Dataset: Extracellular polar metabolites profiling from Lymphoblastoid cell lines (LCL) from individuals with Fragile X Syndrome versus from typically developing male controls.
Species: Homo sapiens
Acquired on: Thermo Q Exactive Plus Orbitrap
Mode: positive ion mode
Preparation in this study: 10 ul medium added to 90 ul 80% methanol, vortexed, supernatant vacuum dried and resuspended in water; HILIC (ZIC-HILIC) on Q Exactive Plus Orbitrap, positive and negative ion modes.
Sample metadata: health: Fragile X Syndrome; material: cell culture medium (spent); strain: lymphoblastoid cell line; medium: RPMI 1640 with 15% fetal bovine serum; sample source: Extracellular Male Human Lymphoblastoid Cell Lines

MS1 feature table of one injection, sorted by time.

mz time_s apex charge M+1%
796.605 6 2.7e4 - -
71.069 6 2.1e4 - -
126.128 13 1.2e5 - -
114.104 13 3.8e4 - -
152.143 13 3.0e4 - -
850.782 13 2.8e4 - -
168.138 13 2.8e4 - -
208.181 13 2.7e4 - -
215.175 13 2.6e4 - -
680.479 13 2.4e4 - -
208.133 13 2.2e4 - -
170.081 15 3.1e4 - -
296.045 15 2.7e4 - -
162.907 15 2.5e4 - -
142.159 15 2.3e4 - -
311.305 16 2.5e4 - -
154.159 16 2.5e4 - -
710.516 16 2.5e4 - -
140.143 18 3.7e4 - -
180.077 18 2.6e4 - -
198.124 19 3.0e4 - -
133.086 19 2.5e4 - -
227.175 19 2.3e4 - -
240.170 21 3.0e4 - -
175.131 21 2.7e4 - -
182.117 21 2.1e4 - -
117.960 21 2.1e4 - -
81.058 21 2.0e4 - -
685.202 22 2.6e4 - -
178.086 22 2.2e4 - -
83.061 24 4.1e5 - -
285.334 24 2.9e4 - -
140.118 24 2.5e4 - -
386.374 24 2.2e4 - -
114.104 25 3.1e4 - -
153.113 25 2.9e4 - -
182.190 25 2.2e4 - -
228.123 27 2.4e4 - -
198.112 27 2.3e4 - -
140.037 28 3.1e4 - -
